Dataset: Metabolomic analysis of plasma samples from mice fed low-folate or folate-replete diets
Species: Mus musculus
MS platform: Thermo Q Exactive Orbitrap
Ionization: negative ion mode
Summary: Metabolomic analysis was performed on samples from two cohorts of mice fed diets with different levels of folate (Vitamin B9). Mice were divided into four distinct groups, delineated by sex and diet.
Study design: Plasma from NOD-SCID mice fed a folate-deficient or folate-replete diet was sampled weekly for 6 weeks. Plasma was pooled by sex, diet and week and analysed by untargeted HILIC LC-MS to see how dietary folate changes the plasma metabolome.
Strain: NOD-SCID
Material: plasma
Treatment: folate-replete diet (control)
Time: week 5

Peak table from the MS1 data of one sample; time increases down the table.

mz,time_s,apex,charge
284.975,634,8.1e4,-
520.941,634,8.0e4,1
253.051,634,6.7e4,-
134.961,634,5.7e4,-
364.986,634,4.8e4,-
192.974,634,3.0e4,-
298.025,635,1.7e5,1
259.921,635,5.9e4,-
255.060,635,5.7e4,-
294.994,635,5.0e4,-
233.079,636,1.3e5,-
260.126,636,8.3e4,-
282.108,636,4.0e4,-
260.919,636,3.7e4,-
297.918,636,3.7e4,-
360.889,636,2.6e4,-
247.031,636,2.3e4,-
260.999,637,1.8e5,-
243.024,637,1.3e5,-
120.013,637,4.0e4,-
300.992,637,3.4e4,-
135.971,637,3.2e4,-
168.031,637,2.2e4,-
220.937,639,6.5e4,-
265.006,639,5.2e4,-
396.958,640,1.3e5,1
343.981,640,4.5e4,-
185.046,640,2.4e4,-
318.981,640,2.4e4,-
172.143,640,2.3e4,-
336.870,640,2.2e4,-
105.038,641,1.8e5,-
422.954,641,6.1e4,-
272.961,641,4.0e4,-
149.028,641,3.1e4,-
79.957,641,2.4e4,-
166.997,642,2.2e5,-
344.977,642,1.9e5,1
140.012,642,1.1e5,-
206.989,642,1.1e5,-
257.925,642,8.3e4,-
474.935,642,5.1e4,-
224.987,642,2.7e4,-
239.035,643,3.6e4,-
326.966,643,3.2e4,-
182.971,643,2.8e4,-
296.124,645,1.0e5,-
266.999,645,2.4e4,-
260.089,646,6.3e4,-
229.012,647,2.4e5,-
274.141,647,2.2e5,1
396.866,649,6.9e4,1
201.052,649,3.5e4,-
342.136,649,2.2e4,-
96.978,650,1.6e5,-
194.869,650,9.9e4,-
259.014,650,5.8e4,-
164.036,650,2.9e4,-
474.844,652,4.6e4,-
411.091,652,3.6e4,-
306.990,652,3.1e4,-
384.968,652,2.9e4,-
334.874,652,2.8e4,-
333.060,653,1.5e5,-
103.004,653,7.0e4,-
438.848,653,4.7e4,-
221.013,653,3.3e4,-
223.135,653,3.1e4,-
392.866,653,2.8e4,-
395.870,653,2.4e4,-
390.870,654,1.8e5,-
313.891,654,1.5e5,-
259.023,654,1.4e5,-
361.008,654,1.1e5,-
221.061,654,1.1e5,-
260.911,654,1.0e5,-
372.972,654,4.3e4,-
309.081,654,3.9e4,-
78.957,654,3.8e4,-
360.012,654,3.3e4,-
253.051,654,3.2e4,-
468.847,654,3.1e4,-
296.878,654,3.0e4,-
243.088,654,2.7e4,-
438.985,654,2.4e4,-
253.924,655,9.9e4,1
163.025,655,7.4e4,-
238.911,655,5.6e4,-
133.007,655,4.6e4,-
428.017,655,4.2e4,-
299.016,655,3.4e4,-
354.873,655,3.0e4,-
450.836,655,3.0e4,-
372.884,655,2.6e4,-
151.077,655,2.3e4,-
339.888,655,2.2e4,-
283.030,656,8.8e4,-
133.009,656,6.8e4,-
105.020,656,6.2e4,-
277.034,656,5.7e4,-
